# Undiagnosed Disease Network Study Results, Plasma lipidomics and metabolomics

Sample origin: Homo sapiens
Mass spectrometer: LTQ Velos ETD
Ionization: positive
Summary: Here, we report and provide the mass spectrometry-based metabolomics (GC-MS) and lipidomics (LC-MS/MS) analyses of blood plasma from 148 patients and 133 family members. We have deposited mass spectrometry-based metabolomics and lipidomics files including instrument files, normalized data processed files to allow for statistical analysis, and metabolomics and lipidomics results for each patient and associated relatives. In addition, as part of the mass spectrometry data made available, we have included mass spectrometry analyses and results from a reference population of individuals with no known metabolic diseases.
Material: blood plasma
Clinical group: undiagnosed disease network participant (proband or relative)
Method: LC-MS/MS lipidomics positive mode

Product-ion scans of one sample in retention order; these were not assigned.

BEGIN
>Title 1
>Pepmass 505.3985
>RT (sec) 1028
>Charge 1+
MZ, intensity
496.8607, 1000
497.4683, 500
487.4977, 124
447.3347, 97
488.2915, 76
370.9548, 54
445.2733, 48
463.4670, 46
416.8587, 30
380.2966, 30
499.0915, 28
405.4440, 28
END

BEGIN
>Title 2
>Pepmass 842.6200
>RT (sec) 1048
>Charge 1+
MZ, intensity
804.5651, 1000
784.6633, 441
805.6101, 412
783.6820, 118
782.6890, 85
603.7606, 36
806.7114, 27
771.6414, 25
659.5776, 24
745.6920, 23
604.6161, 21
746.7307, 20
END

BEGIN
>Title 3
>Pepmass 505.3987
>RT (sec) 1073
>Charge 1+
MZ, intensity
496.7936, 1000
497.4576, 442
487.5319, 150
371.1184, 59
488.3903, 43
423.2128, 23
445.4226, 23
384.3437, 23
END

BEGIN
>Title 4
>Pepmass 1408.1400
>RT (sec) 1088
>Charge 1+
MZ, intensity
704.6438, 1000
703.7632, 869
887.7029, 697
886.7726, 516
705.5936, 195
888.6420, 193
718.6813, 43
686.6727, 35
717.6708, 34
685.6560, 29
END

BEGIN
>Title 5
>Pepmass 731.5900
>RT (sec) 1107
MZ, intensity
184.0736, 1000
185.0705, 318
713.5742, 174
186.0793, 124
END

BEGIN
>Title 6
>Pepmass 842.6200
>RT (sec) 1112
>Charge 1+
MZ, intensity
184.0731, 1000
621.4840, 233
146.9820, 156
599.5042, 92
820.5198, 78
526.3255, 74
478.3281, 73
745.4820, 61
124.9997, 53
624.3000, 44
633.8076, 37
332.8662, 37
137.8993, 37
207.8086, 35
298.1544, 35
634.6141, 34
134.0668, 33
608.6686, 32
168.0276, 30
325.3138, 27
END

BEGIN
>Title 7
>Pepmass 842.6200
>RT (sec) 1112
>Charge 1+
MZ, intensity
784.6556, 1000
804.6315, 852
805.6173, 177
783.6473, 168
184.0808, 99
782.8730, 21
END

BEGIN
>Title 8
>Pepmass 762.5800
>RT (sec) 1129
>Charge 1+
MZ, intensity
184.0732, 1000
186.0777, 440
185.0769, 420
187.0811, 92
124.9998, 34
END

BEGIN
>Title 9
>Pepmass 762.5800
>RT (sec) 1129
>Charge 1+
MZ, intensity
183.9950, 1000
185.0057, 454
186.0155, 426
187.0016, 107
END

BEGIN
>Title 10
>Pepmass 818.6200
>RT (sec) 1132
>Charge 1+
MZ, intensity
184.0438, 1000
760.6500, 307
780.7264, 148
759.6619, 58
END

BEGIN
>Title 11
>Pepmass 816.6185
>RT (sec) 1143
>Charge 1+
MZ, intensity
184.0268, 1000
675.5709, 840
758.6603, 785
674.8455, 530
799.6235, 388
504.4067, 191
550.4401, 163
757.5853, 157
631.5999, 139
502.4068, 129
505.3670, 120
503.4200, 108
526.3859, 67
506.4152, 66
664.0403, 56
626.6099, 52
676.6894, 46
527.4083, 37
662.2255, 34
547.3321, 31
184.9479, 31
341.3232, 25
END

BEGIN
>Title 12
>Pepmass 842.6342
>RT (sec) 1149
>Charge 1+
MZ, intensity
659.5017, 1000
184.0730, 978
146.9819, 516
637.5168, 130
783.4941, 114
134.1778, 74
578.4518, 70
479.4426, 65
139.8712, 65
808.5186, 62
425.2233, 61
180.1583, 60
330.2029, 59
537.9409, 59
277.8144, 54
330.1644, 49
END

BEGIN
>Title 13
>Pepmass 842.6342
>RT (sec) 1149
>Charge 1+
MZ, intensity
783.4500, 1000
784.5681, 795
659.5148, 160
657.5939, 26
END

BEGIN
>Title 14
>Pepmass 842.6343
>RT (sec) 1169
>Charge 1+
MZ, intensity
784.6817, 1000
783.7078, 317
184.0651, 106
782.5325, 43
657.7335, 21
END

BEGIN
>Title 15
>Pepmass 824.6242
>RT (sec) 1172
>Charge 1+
MZ, intensity
184.0733, 1000
185.0768, 198
198.0891, 153
186.0775, 52
765.4766, 46
124.9995, 45
641.5610, 36
543.9374, 31
121.0404, 29
742.1310, 29
769.9316, 29
726.4720, 27
195.9226, 25
503.3319, 25
END

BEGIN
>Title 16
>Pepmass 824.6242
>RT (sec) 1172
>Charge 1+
MZ, intensity
765.5923, 1000
766.6045, 825
184.1642, 248
764.6733, 163
807.7383, 98
185.0374, 76
641.5802, 74
198.2105, 54
806.8023, 46
625.6412, 44
639.7289, 37
781.6317, 25
493.5386, 24
696.0891, 23
581.6877, 23
519.4494, 22
494.4829, 21
354.1029, 20
671.4907, 20
END

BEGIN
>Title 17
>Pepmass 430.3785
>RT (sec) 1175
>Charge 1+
MZ, intensity
430.3805, 1000
165.0909, 310
164.0834, 198
205.1225, 70
166.0939, 19
387.3262, 9
END

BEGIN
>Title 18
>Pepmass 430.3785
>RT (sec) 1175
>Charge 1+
MZ, intensity
165.1184, 1000
205.1580, 740
164.1310, 689
387.3879, 233
166.0727, 101
136.1308, 71
401.4171, 65
411.4388, 53
219.1659, 48
412.4330, 38
177.1778, 38
191.1670, 35
402.4716, 33
121.0731, 30
415.4174, 28
149.1209, 24
206.0909, 24
137.1122, 23
175.1709, 21
END

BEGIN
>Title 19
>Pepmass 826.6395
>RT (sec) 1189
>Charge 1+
MZ, intensity
768.7190, 1000
767.4272, 693
184.1658, 153
462.4002, 122
794.5856, 112
795.6988, 101
809.0817, 71
492.3942, 70
796.9334, 68
765.6031, 60
797.7435, 60
587.5830, 60
641.7451, 58
708.1102, 56
817.1943, 50
603.7458, 43
702.6023, 40
690.4364, 39
764.8201, 38
643.5451, 37
678.4937, 36
391.1845, 35
END

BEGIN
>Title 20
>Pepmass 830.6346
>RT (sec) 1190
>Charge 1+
MZ, intensity
184.0731, 1000
647.5623, 754
146.9817, 294
445.2692, 198
771.5586, 145
185.0767, 114
646.5497, 66
423.2266, 46
104.1066, 43
711.4626, 36
436.9261, 34
812.3165, 34
584.2463, 33
564.8948, 32
262.1600, 32
231.8000, 32
168.1788, 31
END

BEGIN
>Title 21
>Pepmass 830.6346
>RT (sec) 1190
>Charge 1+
MZ, intensity
771.5670, 1000
772.5984, 239
504.3228, 161
647.5077, 79
790.6830, 79
794.6600, 68
770.6264, 61
184.0047, 47
526.3557, 35
791.5865, 26
423.1843, 20
END

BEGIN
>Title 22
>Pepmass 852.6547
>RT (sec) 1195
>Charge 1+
MZ, intensity
794.6151, 1000
793.7200, 485
792.8278, 202
711.6597, 184
832.7268, 174
833.7542, 152
669.6144, 107
767.6895, 91
795.6669, 90
464.3926, 76
520.5275, 65
820.9246, 64
551.8300, 49
816.6163, 47
769.5156, 46
754.6030, 46
796.5678, 45
548.4215, 40
758.9800, 40
184.1061, 39
807.5836, 38
465.3260, 37
END

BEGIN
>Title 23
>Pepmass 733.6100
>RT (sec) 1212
MZ, intensity
184.0732, 1000
185.0769, 253
186.0777, 104
END

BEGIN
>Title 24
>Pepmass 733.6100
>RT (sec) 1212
MZ, intensity
184.0720, 1000
185.0693, 326
186.0439, 135
715.6422, 133
END

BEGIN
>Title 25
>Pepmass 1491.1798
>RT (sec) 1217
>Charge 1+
MZ, intensity
943.7208, 1000
944.6980, 829
760.6317, 813
761.6161, 597
731.6729, 590
732.6610, 406
774.6713, 93
775.6536, 84
745.6948, 27
746.6749, 24
END

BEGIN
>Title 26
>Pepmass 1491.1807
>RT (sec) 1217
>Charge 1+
MZ, intensity
943.5746, 1000
760.5743, 819
731.5815, 572
774.5792, 88
745.6549, 32
END

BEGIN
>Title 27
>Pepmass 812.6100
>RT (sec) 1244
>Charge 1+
MZ, intensity
184.0583, 1000
752.5762, 577
751.6782, 123
185.0336, 98
628.6619, 63
753.5594, 47
627.6749, 37
626.6619, 21
END

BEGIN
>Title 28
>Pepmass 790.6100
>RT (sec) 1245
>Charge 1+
MZ, intensity
184.0733, 1000
185.0769, 394
186.0777, 382
187.0809, 76
124.9999, 28
END

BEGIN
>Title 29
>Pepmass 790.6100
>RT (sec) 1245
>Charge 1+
MZ, intensity
184.0152, 1000
185.0413, 416
186.0651, 367
187.0613, 74
END

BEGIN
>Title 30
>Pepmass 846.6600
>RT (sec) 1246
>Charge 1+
MZ, intensity
184.0276, 1000
808.6066, 820
788.6430, 719
787.6180, 149
809.6663, 133
663.6151, 32
560.5004, 20
END

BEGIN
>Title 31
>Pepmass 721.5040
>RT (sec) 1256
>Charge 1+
MZ, intensity
183.9913, 1000
580.5201, 278
597.5806, 195
663.5054, 171
281.3140, 125
575.5301, 124
185.1221, 122
282.0074, 91
662.5620, 55
434.4112, 50
464.5204, 50
400.2505, 48
596.5920, 47
703.4342, 47
429.3619, 43
563.4850, 39
578.4539, 34
702.8282, 33
694.6259, 33
660.5337, 33
480.4108, 31
392.4581, 30
END

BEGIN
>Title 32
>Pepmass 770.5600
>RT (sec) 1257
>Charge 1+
MZ, intensity
184.0732, 1000
629.5408, 167
146.9818, 131
587.4999, 96
342.3077, 94
565.5170, 93
341.3047, 80
343.3128, 40
185.0768, 34
628.5361, 29
627.5375, 24
711.4894, 22
END

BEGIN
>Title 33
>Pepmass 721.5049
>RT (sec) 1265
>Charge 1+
MZ, intensity
184.0733, 1000
185.0770, 275
186.0778, 150
END

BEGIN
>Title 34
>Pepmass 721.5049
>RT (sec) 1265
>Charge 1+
MZ, intensity
184.0795, 1000
185.0970, 270
186.0807, 145
480.3956, 50
479.3770, 46
597.5957, 43
END

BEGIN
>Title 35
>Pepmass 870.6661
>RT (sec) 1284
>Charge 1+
MZ, intensity
811.5804, 1000
812.6414, 364
687.5906, 89
810.6001, 66
751.5698, 39
490.3723, 35
574.4164, 23
573.3398, 22
788.6331, 22
514.3491, 20
END

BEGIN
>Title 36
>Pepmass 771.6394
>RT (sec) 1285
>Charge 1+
MZ, intensity
184.0356, 1000
711.5796, 153
753.6271, 122
712.5634, 44
184.9327, 38
710.5960, 26
630.5940, 25
END

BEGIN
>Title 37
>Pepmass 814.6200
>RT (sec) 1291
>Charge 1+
MZ, intensity
184.0200, 1000
184.9963, 185
530.2664, 41
771.5391, 35
186.0021, 35
END

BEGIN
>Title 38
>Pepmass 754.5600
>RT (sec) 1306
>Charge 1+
MZ, intensity
393.2733, 1000
392.2929, 615
394.2610, 549
736.5835, 378
362.2199, 238
363.2549, 172
361.2427, 169
735.6360, 102
295.3116, 23
294.3478, 23
313.3137, 20
END

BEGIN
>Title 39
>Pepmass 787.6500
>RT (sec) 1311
MZ, intensity
184.0036, 1000
185.0080, 207
769.7158, 171
186.0850, 48
768.7810, 33
728.6187, 21
END

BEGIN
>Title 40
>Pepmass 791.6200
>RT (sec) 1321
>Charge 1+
MZ, intensity
184.0733, 1000
185.0769, 292
186.0778, 166
124.9998, 35
END

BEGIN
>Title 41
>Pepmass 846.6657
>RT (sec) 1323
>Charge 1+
MZ, intensity
184.0733, 1000
146.9816, 199
787.5595, 167
663.5640, 113
641.5943, 84
124.9989, 58
711.3672, 48
407.9582, 44
114.8463, 44
237.7794, 43
98.1250, 38
255.0723, 38
160.0230, 35
345.3461, 34
98.1356, 30
END

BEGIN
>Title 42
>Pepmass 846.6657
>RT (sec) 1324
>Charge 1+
MZ, intensity
788.7106, 1000
787.6331, 752
816.5553, 102
184.0941, 50
762.6840, 33
834.9322, 24
663.7111, 22
268.2914, 21
END

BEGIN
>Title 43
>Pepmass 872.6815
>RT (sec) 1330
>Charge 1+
MZ, intensity
814.6660, 1000
813.6772, 789
842.5161, 262
184.0707, 224
812.6660, 211
309.3615, 122
790.6544, 121
689.4399, 86
843.3600, 66
834.7147, 59
855.3806, 47
826.5693, 46
807.7520, 41
833.7359, 39
836.7877, 27
859.7177, 26
268.2766, 26
709.6826, 25
492.4952, 20
690.0701, 20
END

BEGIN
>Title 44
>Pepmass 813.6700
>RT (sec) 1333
MZ, intensity
184.0160, 1000
185.0049, 195
794.6239, 144
795.6799, 128
753.6118, 53
186.0053, 40
END

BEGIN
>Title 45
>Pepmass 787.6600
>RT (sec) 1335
MZ, intensity
184.0691, 1000
185.1081, 172
769.7115, 130
768.7518, 60
186.1515, 50
663.6925, 28
END

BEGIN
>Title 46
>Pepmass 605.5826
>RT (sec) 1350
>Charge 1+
MZ, intensity
588.5967, 1000
570.6185, 968
299.2943, 850
346.3895, 759
569.7112, 67
300.3387, 32
END

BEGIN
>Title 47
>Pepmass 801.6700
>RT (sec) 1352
MZ, intensity
184.0324, 1000
185.0228, 178
782.7084, 168
783.7154, 55
186.0210, 29
END

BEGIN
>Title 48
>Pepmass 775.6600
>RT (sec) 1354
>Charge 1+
MZ, intensity
184.0800, 1000
185.0376, 195
756.7050, 138
757.7013, 71
186.0519, 37
END

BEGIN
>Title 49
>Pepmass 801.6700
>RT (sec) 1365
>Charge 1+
MZ, intensity
184.0864, 1000
185.0617, 183
782.7192, 149
783.7514, 72
186.0675, 25
END

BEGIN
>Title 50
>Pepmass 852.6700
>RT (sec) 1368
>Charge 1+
MZ, intensity
184.0823, 1000
185.0554, 191
792.6924, 158
793.6709, 103
186.0585, 32
668.7448, 25
END

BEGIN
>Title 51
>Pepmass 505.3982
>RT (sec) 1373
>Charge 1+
MZ, intensity
496.9912, 1000
487.5709, 96
447.2595, 40
486.7801, 37
488.5243, 34
445.2363, 22
END

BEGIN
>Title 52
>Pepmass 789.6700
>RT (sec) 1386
MZ, intensity
184.0551, 1000
184.9911, 181
770.7512, 143
771.6971, 68
186.0251, 37
END

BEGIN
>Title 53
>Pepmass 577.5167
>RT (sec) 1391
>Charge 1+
MZ, intensity
577.5240, 1000
265.2317, 917
239.2217, 398
313.2451, 350
247.2057, 254
321.2666, 141
135.0757, 104
503.5134, 83
149.0679, 72
137.0440, 67
151.0835, 63
123.0939, 59
165.0871, 58
121.0593, 51
221.1796, 46
163.1614, 43
521.5401, 25
237.1912, 24
303.2499, 24
125.0920, 23
139.1589, 22
558.6138, 22
END

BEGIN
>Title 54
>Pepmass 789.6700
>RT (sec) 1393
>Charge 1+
MZ, intensity
184.0525, 1000
185.0185, 180
770.6808, 143
771.6881, 78
186.0610, 33
END

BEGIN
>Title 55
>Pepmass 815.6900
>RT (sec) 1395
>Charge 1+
MZ, intensity
184.0289, 1000
184.9964, 287
797.6799, 239
186.0116, 84
796.7010, 33
END

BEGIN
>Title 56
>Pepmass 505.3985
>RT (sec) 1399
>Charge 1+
MZ, intensity
496.8152, 1000
497.4259, 371
486.9509, 62
487.7030, 54
488.4026, 45
475.1773, 40
469.5235, 27
477.4111, 25
407.4967, 24
405.4686, 23
346.2122, 21
370.3209, 20
END

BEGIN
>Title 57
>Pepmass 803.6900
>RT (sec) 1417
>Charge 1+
MZ, intensity
184.0826, 1000
185.0103, 194
784.7203, 167
785.7056, 77
186.0433, 31
END

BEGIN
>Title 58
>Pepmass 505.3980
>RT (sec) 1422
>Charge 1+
MZ, intensity
496.8456, 1000
497.4505, 437
487.5078, 104
488.4462, 51
399.8126, 31
420.3760, 27
329.6635, 23
444.4318, 20
END

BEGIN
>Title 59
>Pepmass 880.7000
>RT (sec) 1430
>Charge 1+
MZ, intensity
184.0364, 1000
185.0238, 196
880.6896, 126
820.5724, 67
186.0063, 55
821.6882, 49
593.5206, 34
696.8474, 21
END

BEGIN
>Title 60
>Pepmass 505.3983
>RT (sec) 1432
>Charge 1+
MZ, intensity
496.7825, 1000
497.4267, 433
505.4036, 153
487.5266, 136
488.4029, 84
392.7884, 44
447.2636, 31
405.3964, 25
469.4848, 23
446.3582, 22
493.8410, 22
END
